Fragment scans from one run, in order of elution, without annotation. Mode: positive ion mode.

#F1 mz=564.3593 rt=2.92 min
89.0604: 16%, 133.0856: 23%, 178.1151: 15%, 181.0512: 18%, 213.0179: 15%, 251.1215: 18%, 270.0479: 18%, 309.0515: 16%
547.3228: 36%, 564.3638: 100%

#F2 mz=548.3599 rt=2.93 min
89.0610: 71%, 131.0661: 45%, 133.0869: 100%, 177.1128: 55%, 261.1198: 36%, 286.0937: 37%, 353.2239: 74%, 430.6879: 40%
503.3001: 47%, 545.2020: 43%

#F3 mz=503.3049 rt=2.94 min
89.0625: 34%, 133.0848: 100%, 177.1113: 54%, 181.0827: 25%, 197.1244: 21%, 221.1396: 21%, 309.1343: 21%, 353.2105: 33%
405.1527: 22%, 503.2985: 88%

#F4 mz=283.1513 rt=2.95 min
85.1001: 53%, 99.0416: 99%, 121.0358: 59%, 123.0393: 100%, 123.0605: 53%, 197.0630: 62%, 201.1245: 60%, 202.1265: 60%
223.1417: 54%, 257.0557: 55%

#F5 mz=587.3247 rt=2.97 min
85.0670: 15%, 133.0879: 33%, 137.0519: 22%, 155.0678: 23%, 177.1125: 26%, 396.2073: 15%, 482.2693: 23%, 562.2618: 16%
585.2824: 17%, 587.3289: 100%

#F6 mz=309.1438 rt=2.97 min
95.0481: 32%, 109.1129: 34%, 196.0567: 37%, 202.1094: 36%, 214.0688: 32%, 219.0124: 40%, 244.0206: 34%, 251.1111: 32%
307.1576: 65%, 309.1430: 100%

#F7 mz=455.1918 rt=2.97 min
131.0839: 16%, 181.0446: 49%, 187.1149: 20%, 227.1743: 20%, 239.0854: 100%, 240.0938: 23%, 257.1638: 20%, 437.2083: 19%
452.0806: 20%, 453.3484: 24%

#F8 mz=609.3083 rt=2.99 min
89.0670: 6%, 133.0826: 8%, 177.1081: 11%, 203.1113: 6%, 299.0954: 6%, 351.1860: 7%, 435.6685: 7%, 591.3602: 12%
592.3529: 11%, 609.3099: 100%

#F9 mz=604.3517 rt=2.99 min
84.0344: 36%, 112.0521: 37%, 283.1620: 35%, 338.0787: 38%, 493.2279: 41%, 524.2062: 39%, 566.7021: 36%, 587.3264: 98%
588.3442: 51%, 604.3582: 100%

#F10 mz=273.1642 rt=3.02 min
85.0370: 100%, 111.0401: 67%, 133.0877: 68%, 151.0458: 74%, 179.1155: 81%, 193.0623: 67%, 196.1404: 67%, 205.0651: 66%
250.0320: 67%, 255.2232: 70%

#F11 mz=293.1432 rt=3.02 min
147.0319: 28%, 197.0156: 30%, 204.0785: 29%, 205.0850: 36%, 227.0996: 34%, 251.0976: 34%, 252.7521: 31%, 253.0556: 31%
261.0391: 29%, 293.1430: 100%

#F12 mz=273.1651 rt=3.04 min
86.0600: 22%, 95.0870: 22%, 107.0629: 21%, 175.0813: 24%, 179.1102: 22%, 192.0638: 22%, 198.0997: 26%, 234.0786: 22%
263.0793: 45%, 273.1653: 100%

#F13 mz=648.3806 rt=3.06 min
106.9930: 64%, 117.0926: 68%, 157.0809: 57%, 158.1265: 71%, 239.1516: 59%, 288.1480: 70%, 361.2186: 57%, 573.1851: 63%
635.3796: 100%, 648.3817: 92%

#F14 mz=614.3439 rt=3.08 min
174.0647: 14%, 309.1379: 29%, 309.1628: 16%, 351.1699: 21%, 353.1890: 19%, 369.2239: 20%, 427.2079: 15%, 483.6632: 15%
599.7468: 13%, 614.3463: 100%

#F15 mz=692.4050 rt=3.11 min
89.0610: 54%, 153.0606: 16%, 155.0691: 22%, 156.0359: 17%, 175.0995: 25%, 177.1160: 17%, 221.1303: 16%, 675.3771: 44%
676.3932: 19%, 692.4045: 100%

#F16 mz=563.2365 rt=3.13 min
133.0826: 20%, 209.0440: 25%, 227.0587: 45%, 245.0685: 48%, 263.0774: 66%, 301.0948: 87%, 319.1046: 100%, 321.1224: 25%
556.8178: 24%, 563.2359: 83%

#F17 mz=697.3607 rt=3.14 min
133.0820: 44%, 133.1022: 23%, 282.1356: 23%, 283.0746: 24%, 309.1431: 23%, 414.1930: 28%, 610.8973: 24%, 662.2405: 26%
693.3632: 25%, 697.3607: 100%

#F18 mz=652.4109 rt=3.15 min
133.0844: 34%, 134.0895: 39%, 181.0415: 30%, 203.0773: 31%, 205.0908: 32%, 369.2305: 61%, 393.1987: 44%, 635.3712: 49%
635.4163: 34%, 652.4121: 100%

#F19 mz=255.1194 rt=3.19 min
105.0220: 63%, 151.0996: 85%, 161.1252: 62%, 193.1433: 60%, 197.1440: 59%, 207.0856: 58%, 223.1270: 63%, 223.8223: 85%
238.1626: 66%, 255.1157: 100%

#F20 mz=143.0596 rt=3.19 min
79.0183: 100%, 83.0188: 62%, 83.0931: 53%, 84.9613: 36%, 97.0314: 49%, 110.9689: 31%, 112.0626: 50%, 124.9970: 93%
125.1067: 31%, 139.0233: 45%

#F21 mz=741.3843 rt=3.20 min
133.0879: 23%, 165.1035: 25%, 210.2298: 20%, 227.0556: 19%, 265.1084: 59%, 367.2164: 29%, 394.0464: 23%, 400.2184: 22%
456.2117: 20%, 741.3905: 100%

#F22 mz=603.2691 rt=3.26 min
227.0596: 40%, 245.0668: 50%, 263.0808: 43%, 307.1502: 23%, 414.6507: 21%, 415.1609: 100%, 416.1573: 37%, 423.1622: 19%
509.1460: 19%, 601.2814: 17%

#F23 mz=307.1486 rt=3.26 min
99.0787: 9%, 117.0731: 6%, 121.0389: 12%, 139.0795: 6%, 193.1381: 6%, 243.1613: 6%, 273.1263: 11%, 291.1317: 100%
305.1415: 7%, 307.1507: 38%

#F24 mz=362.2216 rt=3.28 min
89.0592: 100%, 102.0647: 28%, 133.0859: 55%, 155.0987: 29%, 156.1080: 27%, 159.1001: 27%, 161.0586: 30%, 244.0925: 30%
300.1761: 36%, 360.2005: 43%

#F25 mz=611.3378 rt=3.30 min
87.0532: 51%, 133.0526: 54%, 195.1210: 66%, 364.0843: 50%, 594.2007: 58%, 600.3295: 86%, 600.8423: 100%, 608.3441: 59%
608.8013: 85%, 609.3151: 57%

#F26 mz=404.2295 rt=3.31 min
133.0850: 59%, 144.0802: 58%, 177.1104: 62%, 188.0982: 93%, 205.0937: 61%, 221.1308: 100%, 245.1308: 58%, 277.0934: 64%
283.1855: 64%, 395.7191: 60%

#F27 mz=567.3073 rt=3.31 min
207.1085: 44%, 284.0526: 43%, 312.1196: 43%, 320.1427: 50%, 393.2155: 49%, 514.2772: 43%, 564.2838: 100%, 564.7888: 63%
564.8018: 45%, 565.2925: 63%

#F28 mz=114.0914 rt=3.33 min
96.0822: 7%, 114.0903: 100%

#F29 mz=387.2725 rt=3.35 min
83.0877: 3%, 125.0555: 3%, 178.1195: 11%, 179.1244: 3%, 205.1311: 100%, 206.1335: 12%, 229.0692: 3%, 247.0674: 2%
288.1413: 3%, 309.1730: 2%

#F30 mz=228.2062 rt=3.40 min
127.1239: 14%, 149.0596: 100%, 156.1354: 27%, 167.0709: 14%, 183.1470: 34%, 195.0866: 17%, 209.0947: 13%, 209.1511: 14%
211.0943: 34%, 215.0240: 13%

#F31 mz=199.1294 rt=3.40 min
117.0193: 7%, 130.0777: 7%, 135.1088: 7%, 156.1390: 37%, 173.0800: 7%, 177.9759: 7%, 182.9777: 7%, 183.1475: 75%
187.0443: 7%, 199.1295: 100%

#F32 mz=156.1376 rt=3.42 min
77.0392: 47%, 85.0640: 31%, 105.0279: 43%, 106.0347: 39%, 107.0236: 30%, 110.0659: 45%, 120.0272: 43%, 130.0050: 34%
139.0722: 31%, 156.1356: 100%

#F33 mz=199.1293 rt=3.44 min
97.0664: 14%, 100.0769: 13%, 107.0873: 13%, 127.0012: 13%, 156.1350: 20%, 174.0644: 14%, 175.0861: 13%, 183.1038: 13%
183.1465: 40%, 199.1289: 100%

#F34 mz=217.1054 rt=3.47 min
89.0620: 19%, 107.0874: 17%, 111.0463: 19%, 155.0691: 23%, 164.1264: 22%, 173.0905: 18%, 177.0408: 18%, 181.1403: 25%
186.0586: 18%, 217.1036: 100%

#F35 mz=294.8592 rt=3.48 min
102.0903: 85%, 121.0388: 87%, 123.1203: 39%, 139.1295: 42%, 202.1059: 100%, 232.1479: 85%, 250.1626: 69%, 277.1556: 97%
278.1565: 44%, 293.1720: 45%

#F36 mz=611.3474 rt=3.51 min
89.0602: 100%, 133.0854: 81%, 177.1111: 41%, 195.1198: 41%, 317.1792: 40%, 375.1399: 51%, 415.2430: 46%, 608.8322: 67%
609.3501: 43%, 611.3434: 94%

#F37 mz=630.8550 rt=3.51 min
89.0604: 100%, 133.0854: 92%, 177.1123: 99%, 277.0946: 49%, 331.1711: 46%, 393.2013: 45%, 622.3435: 100%, 622.8444: 48%
622.8611: 48%, 628.8950: 45%

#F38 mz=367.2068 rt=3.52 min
127.0798: 26%, 183.0960: 31%, 195.0860: 24%, 243.1519: 24%, 251.1254: 32%, 291.1622: 34%, 327.1121: 27%, 361.3087: 28%
365.1908: 44%, 367.2080: 100%

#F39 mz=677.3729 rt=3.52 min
89.0609: 31%, 133.0856: 23%, 177.1118: 30%, 327.0833: 14%, 666.3679: 18%, 666.8667: 22%, 674.3679: 25%, 674.8613: 25%
675.3868: 20%, 677.3701: 100%

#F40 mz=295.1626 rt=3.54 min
83.0387: 23%, 95.0540: 22%, 111.0359: 22%, 145.0451: 25%, 183.1148: 27%, 213.0754: 21%, 276.0584: 25%, 277.1571: 95%
279.1992: 22%, 295.1589: 100%

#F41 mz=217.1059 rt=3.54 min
105.0321: 41%, 135.9673: 34%, 145.1050: 38%, 147.0414: 44%, 177.0092: 39%, 177.0647: 45%, 186.0533: 37%, 205.1361: 36%
214.2144: 43%, 217.1029: 100%

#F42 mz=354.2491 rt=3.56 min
103.0732: 28%, 149.1026: 32%, 151.0386: 29%, 177.1152: 29%, 255.1567: 33%, 277.0638: 28%, 299.1127: 35%, 352.1745: 29%
352.2142: 29%, 354.2483: 100%

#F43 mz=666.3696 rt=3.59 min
95.0521: 58%, 133.0833: 100%, 155.0661: 71%, 184.0765: 58%, 185.1380: 61%, 321.1606: 58%, 335.1681: 61%, 339.1284: 59%
365.0861: 62%, 365.1810: 67%

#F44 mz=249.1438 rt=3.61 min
123.1104: 18%, 154.0853: 21%, 194.1463: 22%, 203.0619: 17%, 208.0905: 18%, 220.0904: 26%, 233.1576: 21%, 235.0708: 18%
237.0714: 27%, 249.1475: 100%

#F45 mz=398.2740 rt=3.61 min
103.0774: 54%, 127.1156: 57%, 133.0784: 63%, 141.0910: 54%, 205.0221: 66%, 249.1116: 71%, 323.9199: 59%, 337.1937: 54%
381.2943: 63%, 398.2737: 100%

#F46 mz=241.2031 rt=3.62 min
97.0686: 11%, 109.0652: 11%, 123.1173: 14%, 165.1213: 10%, 167.0915: 12%, 181.0655: 10%, 184.0954: 11%, 201.1075: 16%
216.1098: 10%, 241.2030: 100%

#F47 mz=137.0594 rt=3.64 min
91.0542: 18%, 93.0710: 21%, 124.0527: 22%, 137.0574: 100%

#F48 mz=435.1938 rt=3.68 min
121.0393: 62%, 133.0658: 36%, 199.1307: 38%, 229.1443: 41%, 249.1462: 52%, 348.1382: 41%, 351.1602: 37%, 382.2192: 38%
433.2242: 43%, 435.1912: 100%

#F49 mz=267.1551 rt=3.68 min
133.1244: 44%, 136.0880: 44%, 160.9435: 38%, 175.1076: 40%, 203.1160: 44%, 235.1138: 51%, 238.2515: 41%, 239.0930: 48%
242.0746: 38%, 267.1528: 100%

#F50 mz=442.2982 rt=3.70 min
103.0760: 27%, 129.0549: 26%, 129.0910: 31%, 173.1154: 29%, 177.1106: 29%, 211.0692: 37%, 389.1367: 23%, 439.9857: 23%
440.2677: 34%, 442.2998: 100%

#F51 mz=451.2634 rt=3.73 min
235.0979: 25%, 240.1698: 23%, 320.1637: 26%, 377.1910: 23%, 381.2402: 26%, 434.1923: 24%, 448.2763: 28%, 449.2264: 38%
449.2634: 68%, 451.2629: 100%

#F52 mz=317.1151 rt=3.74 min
107.0484: 100%, 110.0744: 51%, 149.0594: 62%, 152.0834: 47%, 177.0084: 51%, 249.0225: 66%, 251.0889: 46%, 260.0983: 49%
286.1839: 47%, 315.1753: 61%

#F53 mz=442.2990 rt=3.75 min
145.0524: 64%, 194.0524: 70%, 202.1096: 71%, 232.1330: 74%, 246.0840: 68%, 306.1011: 64%, 334.2080: 64%, 362.1105: 72%
400.0989: 70%, 442.2968: 100%

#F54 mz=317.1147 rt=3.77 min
107.0473: 100%, 107.0814: 57%, 123.1218: 47%, 149.0582: 80%, 183.0074: 56%, 185.0353: 60%, 190.1292: 47%, 194.0497: 49%
202.1072: 80%, 317.1181: 87%

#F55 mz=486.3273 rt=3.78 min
121.0861: 70%, 163.0055: 64%, 177.1064: 88%, 231.1438: 72%, 323.1231: 68%, 329.6557: 68%, 391.2104: 67%, 394.2280: 64%
425.2162: 100%, 427.2799: 68%

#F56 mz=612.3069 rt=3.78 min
107.0670: 59%, 115.0409: 77%, 175.0984: 53%, 199.1251: 60%, 233.1337: 58%, 281.1639: 100%, 318.0476: 55%, 325.1503: 69%
358.1271: 61%, 383.1138: 55%

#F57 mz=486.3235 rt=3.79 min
75.0096: 19%, 101.0609: 20%, 103.0750: 30%, 121.1274: 20%, 173.1121: 22%, 240.0864: 22%, 407.2170: 24%, 470.2882: 24%
483.2604: 26%, 486.3240: 100%

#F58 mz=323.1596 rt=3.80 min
109.0630: 57%, 123.0368: 100%, 178.0817: 54%, 191.1746: 59%, 199.1275: 60%, 215.0674: 55%, 249.1051: 51%, 259.0735: 58%
280.2853: 54%, 285.2157: 61%

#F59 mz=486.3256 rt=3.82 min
149.0917: 21%, 153.1022: 21%, 171.1446: 25%, 228.0078: 22%, 294.0657: 25%, 410.1206: 23%, 471.3952: 25%, 484.2871: 28%
484.8129: 22%, 486.3236: 100%

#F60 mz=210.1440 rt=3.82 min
119.0492: 25%, 125.0352: 32%, 145.0497: 32%, 149.0585: 31%, 163.1169: 26%, 181.1199: 44%, 187.0739: 28%, 188.0567: 30%
190.0712: 31%, 210.1426: 100%

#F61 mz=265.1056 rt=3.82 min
152.0243: 52%, 173.0065: 44%, 203.0712: 48%, 205.0874: 100%, 213.1418: 42%, 215.0703: 39%, 219.1700: 55%, 242.1669: 52%
261.0674: 39%, 263.1142: 45%

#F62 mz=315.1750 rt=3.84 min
107.0481: 61%, 149.0563: 88%, 157.1134: 70%, 187.1289: 58%, 231.1229: 58%, 250.1487: 59%, 253.2647: 67%, 269.1349: 90%
284.1199: 65%, 313.1673: 100%

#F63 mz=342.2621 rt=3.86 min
97.0608: 21%, 108.0814: 21%, 110.0891: 23%, 199.0690: 22%, 227.8013: 24%, 237.1880: 22%, 248.2060: 26%, 254.2175: 24%
303.0993: 24%, 342.2611: 100%

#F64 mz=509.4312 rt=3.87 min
109.0840: 16%, 133.0867: 29%, 137.0591: 18%, 154.0905: 16%, 166.0833: 15%, 180.1013: 17%, 207.0655: 16%, 282.0726: 17%
473.2801: 18%, 509.4317: 100%

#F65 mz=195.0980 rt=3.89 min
91.0579: 22%, 126.9767: 21%, 133.0967: 20%, 136.0739: 22%, 149.1460: 25%, 154.9947: 22%, 173.0040: 23%, 180.0396: 25%
180.0743: 21%, 195.0960: 100%

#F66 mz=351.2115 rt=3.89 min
147.1126: 11%, 165.0879: 11%, 167.0631: 10%, 183.9658: 10%, 211.1257: 10%, 241.2088: 12%, 293.0272: 9%, 332.1974: 10%
341.1298: 10%, 351.2150: 100%

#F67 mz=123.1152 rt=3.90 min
88.0276: 66%, 100.9831: 26%, 108.0875: 74%, 111.0379: 100%, 123.1149: 93%

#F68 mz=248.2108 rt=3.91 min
84.0781: 3%, 123.1138: 12%, 140.1417: 2%, 154.1567: 2%, 162.1867: 2%, 184.1366: 2%, 204.0927: 2%, 225.0462: 2%
234.8608: 2%, 248.2111: 100%

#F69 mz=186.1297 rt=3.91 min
87.0291: 28%, 102.9584: 27%, 111.1197: 28%, 121.0686: 28%, 127.0957: 37%, 163.1125: 98%, 164.1097: 41%, 170.0596: 30%
181.1199: 100%, 186.1284: 34%

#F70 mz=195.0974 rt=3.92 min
95.0890: 82%, 97.0647: 55%, 97.9932: 67%, 109.0632: 57%, 134.0641: 50%, 135.0464: 67%, 135.0788: 68%, 137.0916: 82%
167.0992: 66%, 179.0649: 100%

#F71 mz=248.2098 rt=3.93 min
110.0618: 7%, 123.1170: 8%, 137.0636: 10%, 140.1363: 7%, 162.1030: 9%, 219.1036: 9%, 227.1024: 10%, 229.1376: 8%
237.1081: 12%, 248.2087: 100%

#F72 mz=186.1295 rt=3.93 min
115.0578: 16%, 127.0961: 20%, 143.9972: 16%, 145.0995: 20%, 162.0084: 24%, 163.1136: 100%, 164.0119: 18%, 164.1107: 23%
181.1215: 30%, 186.1304: 68%

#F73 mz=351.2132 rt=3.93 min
95.0850: 9%, 101.0590: 8%, 111.0840: 8%, 153.0999: 8%, 211.1239: 8%, 233.0787: 9%, 252.1170: 9%, 255.1403: 8%
349.2044: 14%, 351.2122: 100%

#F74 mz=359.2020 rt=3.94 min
107.0916: 34%, 116.0707: 30%, 149.1023: 30%, 162.0726: 32%, 162.8429: 29%, 179.0621: 31%, 184.0467: 34%, 242.1362: 29%
245.1148: 29%, 359.2050: 100%

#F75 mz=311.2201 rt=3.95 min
171.0693: 58%, 193.1634: 89%, 211.1614: 100%, 212.1741: 77%, 217.0749: 55%, 247.1512: 59%, 268.0938: 57%, 293.2130: 56%
294.2099: 63%, 295.1918: 71%

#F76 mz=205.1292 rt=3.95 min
125.0353: 35%, 129.0932: 39%, 147.0774: 43%, 149.0707: 39%, 161.0820: 47%, 178.1127: 56%, 193.0979: 36%, 199.0630: 35%
202.1036: 32%, 205.1323: 100%

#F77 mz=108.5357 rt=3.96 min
98.5096: 100%

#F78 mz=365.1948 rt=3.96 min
155.1085: 65%, 163.0636: 61%, 181.0456: 67%, 184.1329: 73%, 203.0741: 66%, 216.1270: 69%, 247.0762: 62%, 346.1413: 63%
363.2116: 100%, 365.1894: 89%

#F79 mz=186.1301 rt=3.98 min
99.0627: 19%, 114.8937: 12%, 127.0981: 25%, 145.1042: 28%, 162.0083: 18%, 163.1138: 100%, 164.1129: 15%, 171.0695: 13%
181.1247: 12%, 186.1333: 38%

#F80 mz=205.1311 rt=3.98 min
105.0322: 25%, 131.0340: 29%, 141.0906: 29%, 157.0757: 28%, 178.1138: 27%, 185.0823: 28%, 186.0885: 29%, 186.1130: 29%
192.0857: 27%, 205.1320: 100%

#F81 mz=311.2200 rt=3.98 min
111.0778: 53%, 191.1364: 54%, 209.1148: 68%, 211.1666: 100%, 220.0788: 53%, 257.1257: 54%, 272.1519: 62%, 293.2167: 79%
309.2147: 95%, 311.2175: 58%

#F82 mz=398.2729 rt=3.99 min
95.0947: 27%, 103.0739: 51%, 104.0880: 31%, 147.1028: 44%, 165.1264: 27%, 193.0871: 27%, 246.1244: 31%, 297.1902: 30%
383.1524: 28%, 398.2762: 100%

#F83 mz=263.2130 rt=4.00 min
88.0773: 50%, 114.0885: 20%, 123.1166: 50%, 124.1169: 38%, 204.0274: 20%, 205.0731: 21%, 240.0977: 20%, 241.1476: 22%
251.0263: 20%, 263.2120: 100%

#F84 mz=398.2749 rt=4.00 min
103.0750: 65%, 147.1021: 57%, 161.0924: 21%, 175.0865: 20%, 175.1128: 20%, 263.1309: 21%, 279.1720: 24%, 392.1230: 20%
396.2576: 22%, 398.2711: 100%

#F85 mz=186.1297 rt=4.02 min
97.0685: 16%, 99.0616: 42%, 127.0943: 27%, 132.0392: 19%, 157.1268: 20%, 158.1436: 17%, 163.1128: 100%, 164.1158: 27%
181.1234: 56%, 186.1312: 71%

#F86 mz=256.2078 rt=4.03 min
85.0853: 49%, 86.0591: 100%, 100.0734: 58%, 123.1144: 65%, 168.1368: 99%, 181.1589: 41%, 237.1998: 50%, 240.1940: 85%
244.0919: 44%, 248.0991: 44%

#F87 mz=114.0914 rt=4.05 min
98.9953: 8%, 114.0914: 100%

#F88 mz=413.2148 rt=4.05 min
119.0819: 32%, 133.0898: 41%, 135.1202: 37%, 187.0768: 34%, 243.0906: 32%, 291.1043: 32%, 300.1375: 34%, 378.2185: 34%
407.0391: 35%, 413.2135: 100%

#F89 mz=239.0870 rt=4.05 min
107.1059: 67%, 113.0769: 72%, 133.0875: 65%, 188.0623: 73%, 206.0710: 72%, 208.0934: 85%, 212.1969: 66%, 218.0808: 68%
233.0574: 71%, 239.0874: 100%

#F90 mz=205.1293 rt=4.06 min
109.0402: 31%, 161.0543: 32%, 164.0373: 39%, 166.1035: 36%, 167.0913: 37%, 173.0406: 34%, 183.0340: 34%, 185.0891: 34%
202.0924: 30%, 205.1288: 100%

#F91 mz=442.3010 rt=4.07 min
103.0762: 57%, 131.1161: 17%, 146.0863: 17%, 147.0998: 22%, 191.1232: 24%, 227.0490: 24%, 250.1423: 15%, 291.1863: 18%
439.2946: 16%, 442.3017: 100%

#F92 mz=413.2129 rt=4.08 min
115.0964: 38%, 159.0904: 28%, 171.1035: 29%, 215.1351: 24%, 280.1164: 26%, 325.8699: 29%, 344.2085: 27%, 366.6569: 27%
395.2314: 33%, 413.2130: 100%

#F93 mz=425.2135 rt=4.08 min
89.0547: 87%, 131.0774: 78%, 192.0805: 82%, 267.1319: 77%, 304.1291: 85%, 307.1526: 84%, 339.7405: 83%, 403.1350: 82%
423.2021: 82%, 423.2292: 100%

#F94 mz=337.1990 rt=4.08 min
123.1191: 26%, 144.0607: 23%, 151.0777: 19%, 151.1021: 20%, 215.1293: 21%, 251.1809: 20%, 274.1729: 21%, 311.0706: 25%
320.2531: 22%, 337.1975: 100%

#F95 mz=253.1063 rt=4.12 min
101.0942: 87%, 140.0588: 71%, 167.1351: 88%, 170.0508: 100%, 175.1154: 70%, 192.1463: 70%, 201.0990: 71%, 212.0957: 71%
222.1183: 79%, 241.0796: 83%

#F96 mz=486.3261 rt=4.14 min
89.0607: 29%, 133.0856: 27%, 166.0906: 30%, 177.1095: 33%, 189.7700: 22%, 229.1470: 21%, 235.8181: 20%, 236.1204: 21%
298.6756: 20%, 486.3241: 100%

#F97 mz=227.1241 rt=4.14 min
95.0462: 20%, 141.0414: 21%, 146.0451: 22%, 183.0475: 20%, 199.0519: 21%, 205.0869: 21%, 208.0982: 41%, 211.1182: 21%
215.0588: 22%, 227.1254: 100%

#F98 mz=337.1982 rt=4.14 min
123.1155: 21%, 145.0474: 27%, 161.0190: 21%, 171.1395: 21%, 176.0635: 23%, 265.1401: 21%, 267.1443: 23%, 285.1386: 25%
335.2075: 26%, 337.2005: 100%

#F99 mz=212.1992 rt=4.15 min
125.9791: 17%, 131.9730: 21%, 143.0576: 17%, 145.1552: 22%, 147.0413: 23%, 157.0158: 16%, 176.1004: 16%, 192.0828: 19%
202.0952: 20%, 212.1980: 100%

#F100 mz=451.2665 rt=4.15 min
121.0444: 31%, 217.1102: 27%, 307.7410: 27%, 342.2285: 30%, 433.2853: 33%, 449.2096: 33%, 449.2190: 58%, 449.2390: 49%
449.2684: 45%, 451.2646: 100%

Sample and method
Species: Homo sapiens
MS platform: maXis
Clinical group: healthy
Material: skin swab, index finger
Extract: ethanol-water (1:1)
Method: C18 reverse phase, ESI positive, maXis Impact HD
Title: Forensic study, swabs of hands and objects, 80 volunteers.
Tags: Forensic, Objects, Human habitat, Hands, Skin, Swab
